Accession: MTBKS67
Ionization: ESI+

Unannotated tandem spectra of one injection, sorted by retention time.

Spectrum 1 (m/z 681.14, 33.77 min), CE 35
260.07 3
314.04 20
329.13 100
352.99 4

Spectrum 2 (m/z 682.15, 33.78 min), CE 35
260.09 4
261.18 2
299.09 2
313.44 3
314.08 16
315.16 13
329.08 100
330.07 94
353.02 4
354.12 3

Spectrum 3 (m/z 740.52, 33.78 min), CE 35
599.45 100

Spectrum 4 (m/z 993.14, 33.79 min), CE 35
632.94 15
666.59 18
700.69 64
701.43 22
737.16 18
764.58 100
765.40 18
820.78 27
830.74 27
849.99 24
892.43 34
901.94 28
904.09 16
906.99 19
918.26 24
934.92 64
944.92 52
949.28 81

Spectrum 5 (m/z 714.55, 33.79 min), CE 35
306.05 16
359.28 14
360.22 16
361.22 22
362.36 24
396.15 15
509.58 13
533.88 30
552.06 16
553.63 100
571.84 20
573.47 26
654.19 17
659.15 22
681.95 13
687.03 16
696.60 24
704.91 17

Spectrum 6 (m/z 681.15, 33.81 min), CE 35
260.11 3
313.17 2
314.03 17
329.10 100
353.07 4

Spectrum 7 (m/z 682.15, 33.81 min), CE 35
260.05 4
261.15 3
299.11 1
313.21 3
314.12 15
315.17 16
329.06 94
330.07 100
353.03 5
354.06 5

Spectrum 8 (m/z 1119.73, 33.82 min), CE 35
381.45 82
548.96 57
563.89 65
635.39 21
800.35 89
810.14 18
939.65 14
972.33 100

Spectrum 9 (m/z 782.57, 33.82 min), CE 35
219.07 12
463.22 5
502.36 13
520.04 16
549.49 6
565.11 16
599.44 5
603.00 23
620.70 19
637.90 21
651.38 13
657.83 13
665.17 6
701.23 13
718.98 100
736.13 69
759.42 12
764.30 39

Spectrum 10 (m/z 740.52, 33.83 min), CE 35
599.48 100

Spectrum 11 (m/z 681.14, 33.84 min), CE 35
260.11 3
313.16 1
314.09 17
329.07 100
353.06 3

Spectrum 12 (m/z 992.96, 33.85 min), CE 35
616.31 13
691.73 12
700.48 48
701.63 12
764.61 35
765.33 29
792.86 19
821.04 92
821.90 13
830.98 22
892.94 15
902.80 25
911.48 33
917.68 58
934.64 41
944.79 100
948.10 13
949.67 53

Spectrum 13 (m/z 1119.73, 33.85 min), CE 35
876.66 17
903.46 19
957.41 23
967.76 26
990.37 37
1101.38 100

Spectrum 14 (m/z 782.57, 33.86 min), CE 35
305.35 30
461.53 8
489.67 9
502.36 100
514.35 6
520.38 41
541.56 10
628.19 13
640.22 7
641.72 13
669.16 7
672.20 28
718.97 52
736.96 14
739.47 17
750.32 31
752.36 33
765.04 18

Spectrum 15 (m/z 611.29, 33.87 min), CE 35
195.23 13
196.18 9
236.19 7
366.19 12
367.24 13
369.24 6
370.23 9
397.26 42
398.24 74
399.23 100
436.12 9
437.16 7
438.12 10
448.22 25
449.25 81
450.26 99
579.25 51
593.44 6

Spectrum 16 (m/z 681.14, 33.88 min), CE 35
260.12 3
299.06 1
313.23 2
314.08 16
329.06 100
353.02 4

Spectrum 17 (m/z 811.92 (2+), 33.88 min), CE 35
666.24 7
667.04 14
680.34 36
681.06 38
722.77 7
723.60 14
736.65 39
737.34 100
738.04 28
788.95 31
793.69 6
794.49 6
1067.49 6
1164.73 8
1165.59 11
1166.58 19
1222.49 6
1223.43 7

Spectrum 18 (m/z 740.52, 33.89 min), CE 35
319.37 1
599.39 100
600.05 1

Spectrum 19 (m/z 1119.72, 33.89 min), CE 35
339.25 11
564.12 37
791.23 81
828.53 60
903.14 69
957.18 40
998.65 39
1005.13 100
1021.05 9
1101.55 22

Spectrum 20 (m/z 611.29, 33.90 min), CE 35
195.17 14
196.16 12
365.27 10
366.21 11
367.27 13
369.24 9
397.16 35
398.22 71
399.30 86
436.21 6
437.14 11
438.13 11
448.14 20
449.23 91
450.17 100
578.47 11
579.35 41
594.28 7

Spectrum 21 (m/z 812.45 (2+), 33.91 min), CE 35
666.56 11
667.53 14
680.25 21
681.09 44
681.96 8
723.10 7
723.97 13
736.77 27
737.67 100
738.39 13
789.38 25
794.29 7
795.01 7
803.10 6
1066.51 7
1165.51 8
1166.52 12
1167.50 12

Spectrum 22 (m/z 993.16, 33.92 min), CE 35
699.26 20
700.43 73
701.32 11
756.23 18
764.61 100
765.42 14
783.80 23
792.74 13
805.43 17
821.29 40
850.29 13
893.03 17
902.28 17
905.90 14
918.25 39
929.85 21
934.73 13
949.57 31

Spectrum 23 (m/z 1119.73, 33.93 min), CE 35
636.60 10
776.53 17
858.71 100
939.28 35
957.05 41
1061.25 18

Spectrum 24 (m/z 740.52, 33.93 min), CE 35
337.44 1
599.39 100

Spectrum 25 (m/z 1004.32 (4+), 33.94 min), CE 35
540.80 28
543.35 20
725.18 43
741.48 14
819.24 37
842.21 16
932.70 19
936.36 10
958.21 42
986.66 35
1049.77 65
1055.40 17
1131.91 100
1275.39 39
1403.90 99
1429.11 48
1944.95 32

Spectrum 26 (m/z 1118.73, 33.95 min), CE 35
469.05 67
632.52 38
833.45 87
870.42 46
957.39 100
1073.45 46

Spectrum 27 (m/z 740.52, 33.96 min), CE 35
599.36 100

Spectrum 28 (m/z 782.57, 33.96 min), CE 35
492.37 22
500.45 19
502.31 100
519.59 11
606.29 16
610.32 20
640.31 15
651.80 49
676.07 13
684.33 31
699.52 21
708.18 93
717.28 13
719.24 22
730.49 22
736.20 39
763.81 48
764.66 26

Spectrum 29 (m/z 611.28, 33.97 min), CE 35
195.15 20
196.20 12
366.16 8
367.25 11
368.25 8
370.25 13
397.21 39
398.23 83
399.22 93
436.18 8
437.17 10
438.28 14
448.25 30
449.27 100
450.25 98
578.36 10
579.25 51
593.33 10

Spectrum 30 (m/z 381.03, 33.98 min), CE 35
311.96 34
312.98 100

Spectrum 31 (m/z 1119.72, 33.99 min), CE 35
810.19 33
956.09 100
988.05 25
1083.29 71

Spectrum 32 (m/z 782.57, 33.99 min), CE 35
336.95 26
345.22 31
352.44 30
502.33 84
504.53 30
518.21 67
520.29 56
544.13 38
552.39 32
553.32 46
602.30 41
620.41 65
652.44 36
699.46 76
736.69 100
740.68 40
751.59 69
767.17 37

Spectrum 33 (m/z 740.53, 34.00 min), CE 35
598.87 8
599.53 100

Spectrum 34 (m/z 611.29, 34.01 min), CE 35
195.13 16
196.16 9
236.28 9
365.31 9
366.33 8
367.29 14
368.40 6
369.33 7
397.25 45
398.36 72
399.37 81
437.24 14
438.21 12
448.26 20
449.25 72
450.19 100
578.29 8
579.38 44

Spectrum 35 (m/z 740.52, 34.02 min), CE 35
599.46 100

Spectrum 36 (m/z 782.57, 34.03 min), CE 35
380.03 23
500.10 86
502.26 70
520.35 81
553.82 47
556.79 56
560.99 36
583.46 31
613.69 27
620.42 48
694.83 23
699.05 28
708.45 85
719.08 34
736.52 74
750.82 50
755.35 28
764.39 100

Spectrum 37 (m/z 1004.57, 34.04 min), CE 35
697.99 20
804.34 7
814.28 13
842.21 100
876.51 19
888.59 36
957.77 24
982.09 38
986.17 18

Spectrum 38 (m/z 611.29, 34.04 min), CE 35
195.20 10
196.13 10
236.17 6
365.13 6
366.26 13
367.34 10
369.14 9
370.14 8
397.20 31
398.23 71
399.31 78
436.33 6
437.14 11
438.12 11
448.15 22
449.18 79
450.12 100
579.31 36

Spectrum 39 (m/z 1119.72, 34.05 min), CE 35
362.10 16
705.58 95
828.26 26
957.41 30
972.70 100
1058.96 11
1101.26 31

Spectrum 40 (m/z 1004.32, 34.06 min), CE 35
585.04 24
592.35 34
680.36 76
765.48 100
957.74 57
966.97 33

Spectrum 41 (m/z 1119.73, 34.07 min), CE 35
606.15 39
614.37 38
668.31 42
673.24 9
710.46 67
748.29 33
777.42 47
795.66 17
939.30 22
971.96 100
988.49 24
1048.85 92

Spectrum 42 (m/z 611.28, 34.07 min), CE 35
195.10 16
196.17 7
236.27 7
237.26 7
366.24 10
367.28 8
369.15 10
397.22 44
398.22 64
399.20 78
437.19 9
438.20 11
448.19 24
449.22 81
450.25 100
578.36 8
579.35 40
593.30 7

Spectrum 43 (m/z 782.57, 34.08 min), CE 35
223.56 11
502.37 100
520.23 17
553.45 19
556.31 8
599.46 15
612.30 19
625.21 36
641.26 14
680.72 12
693.86 9
698.50 13
703.44 18
704.55 15
707.77 20
735.68 33
736.59 38
764.22 33

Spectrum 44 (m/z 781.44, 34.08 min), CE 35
294.48 27
341.90 62
451.17 9
503.38 19
511.34 25
535.96 43
553.69 64
573.23 51
583.62 38
601.33 14
624.39 38
720.77 17
723.28 23
734.95 38
738.27 100
763.21 97

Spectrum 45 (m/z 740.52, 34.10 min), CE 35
599.40 100

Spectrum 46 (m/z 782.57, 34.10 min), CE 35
274.13 19
379.63 23
502.68 45
545.23 26
563.49 39
586.74 28
609.73 45
628.30 26
652.25 55
664.55 40
699.27 42
704.47 22
718.84 32
736.33 100
737.17 32
737.94 73
763.90 40
764.50 20

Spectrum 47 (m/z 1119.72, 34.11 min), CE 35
795.55 100
827.19 27
990.29 67

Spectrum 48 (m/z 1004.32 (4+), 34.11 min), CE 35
678.08 22
710.22 30
741.04 30
763.61 13
824.48 100
837.99 90
905.17 37
1049.77 83
1161.25 56
1170.11 39
1321.54 35
1404.74 42
1425.51 31

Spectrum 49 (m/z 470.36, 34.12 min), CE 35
253.76 23
258.78 27
302.17 54
331.20 41
336.21 24
341.63 37
342.34 29
350.75 100
388.72 50
389.41 72
398.09 54
424.13 33
429.28 47
434.21 57
439.27 57
447.79 24
452.22 44
461.33 27

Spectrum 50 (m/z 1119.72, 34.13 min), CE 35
349.33 21
535.29 37
630.09 38
792.39 60
810.05 63
907.43 66
972.14 86
985.22 76
990.49 100
1055.40 49
1074.79 83

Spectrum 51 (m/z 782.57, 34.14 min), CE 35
439.99 40
502.28 89
505.09 23
520.44 84
553.31 66
599.86 15
604.92 10
610.73 12
615.04 41
698.60 12
699.29 43
700.15 10
714.15 16
720.15 25
736.17 100
739.71 12
746.23 43
764.58 56

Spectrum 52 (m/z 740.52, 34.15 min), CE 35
599.46 100

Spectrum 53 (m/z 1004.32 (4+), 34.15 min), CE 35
830.49 22
910.26 28
972.51 100
1306.81 99
1404.58 65

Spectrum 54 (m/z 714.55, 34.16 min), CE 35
233.25 18
331.02 10
361.15 29
362.25 31
443.20 10
454.00 11
471.48 10
503.46 18
552.03 17
553.31 100
571.17 17
573.49 83
579.22 10
637.34 23
657.86 34
665.94 33
684.16 27
696.42 17

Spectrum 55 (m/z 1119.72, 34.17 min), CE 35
528.29 100
554.97 57
812.65 66
864.45 22
956.36 93
1027.17 44
1101.02 16

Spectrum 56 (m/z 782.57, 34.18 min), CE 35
277.52 33
310.19 32
401.20 35
421.41 41
440.11 42
450.24 37
502.55 83
520.27 45
545.14 52
595.63 31
597.21 29
651.56 59
682.16 38
707.89 100
732.59 37
736.12 51
747.10 86
763.36 49

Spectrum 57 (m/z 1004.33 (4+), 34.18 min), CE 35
416.38 15
701.31 21
851.93 34
862.58 23
892.80 73
913.42 57
986.08 47
1063.89 74
1264.73 96
1301.42 100
1307.04 17
1404.71 13

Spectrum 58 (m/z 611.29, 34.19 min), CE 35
195.15 13
196.24 13
236.29 7
366.17 11
367.23 14
369.22 8
370.19 8
397.18 41
398.21 74
399.21 92
436.39 8
437.18 10
438.18 10
448.20 25
449.23 72
450.18 100
578.29 6
579.25 46

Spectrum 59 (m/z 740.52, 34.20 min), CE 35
599.47 100

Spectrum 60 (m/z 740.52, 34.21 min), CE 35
599.47 100

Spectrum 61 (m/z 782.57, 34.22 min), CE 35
319.30 14
502.38 50
518.62 19
520.28 11
553.73 64
599.05 22
620.38 9
621.29 11
633.81 19
644.89 30
691.88 53
699.03 10
726.39 27
736.25 66
738.50 24
754.75 20
764.08 100
764.96 12

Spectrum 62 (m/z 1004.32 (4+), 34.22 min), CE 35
619.93 17
666.03 100
760.43 61
841.24 14
862.98 76
905.79 12
934.97 47
950.05 89
962.79 74
985.13 32
1066.61 38
1313.21 35

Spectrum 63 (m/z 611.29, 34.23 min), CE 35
195.08 17
196.18 8
236.27 7
237.16 7
367.24 12
368.27 8
370.26 8
397.18 39
398.25 83
399.33 90
437.22 12
438.18 11
448.23 24
449.20 72
450.25 100
578.85 25
579.46 29
593.28 9

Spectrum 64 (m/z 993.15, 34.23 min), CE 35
632.90 16
700.61 100
755.95 28
756.56 23
764.39 46
805.75 31
820.71 38
831.21 44
873.89 24
893.21 20
902.36 24
909.14 17
912.36 52
918.47 21
934.57 96
935.65 42
944.61 74
949.46 77

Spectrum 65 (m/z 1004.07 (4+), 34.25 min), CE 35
308.21 75
339.14 7
370.62 24
467.68 17
695.17 19
813.28 41
834.29 24
871.14 36
885.87 28
946.49 52
986.15 100
1105.75 62
1119.15 17
1131.65 74
1161.92 87
1376.75 26
1406.00 48

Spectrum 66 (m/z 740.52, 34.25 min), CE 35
599.42 100

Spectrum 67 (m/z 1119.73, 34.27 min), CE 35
620.40 16
650.30 30
741.81 100
812.38 58
957.29 19
990.55 98
1099.56 93

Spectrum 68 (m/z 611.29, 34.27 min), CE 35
195.11 13
196.25 11
236.14 8
366.21 10
367.12 8
369.33 10
370.26 8
397.17 39
398.24 66
399.31 75
436.17 8
437.17 9
438.19 11
448.35 27
449.22 70
450.28 100
578.41 8
579.23 38

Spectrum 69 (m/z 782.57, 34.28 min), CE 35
446.13 85
460.45 23
475.05 38
502.27 92
504.02 37
520.54 83
560.21 96
574.21 27
672.40 56
697.27 58
730.27 28
735.15 42
736.40 100
746.10 26
751.06 28
764.35 95
765.60 54
770.03 89

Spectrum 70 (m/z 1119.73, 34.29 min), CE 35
611.47 72
698.26 13
714.41 54
746.30 31
812.39 32
828.43 21
880.50 19
918.81 37
957.18 72
1056.35 100

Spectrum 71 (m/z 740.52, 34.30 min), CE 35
598.90 7
599.54 100

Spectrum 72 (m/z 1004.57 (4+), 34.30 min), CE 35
645.55 21
765.61 34
806.58 24
829.33 47
833.25 17
842.14 80
866.67 43
908.21 14
944.42 23
945.05 38
949.69 47
975.02 19
986.22 48
1033.29 28
1054.73 22
1100.56 51
1133.24 16
1170.17 100

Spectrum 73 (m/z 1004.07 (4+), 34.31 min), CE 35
360.58 21
661.75 16
712.31 30
755.62 32
779.91 31
836.37 16
906.37 7
1049.47 31
1060.84 40
1069.71 39
1263.77 32
1404.05 100
1834.11 7

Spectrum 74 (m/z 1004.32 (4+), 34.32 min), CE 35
660.29 48
713.19 29
835.89 85
842.09 14
918.57 62
986.68 53
1395.15 100
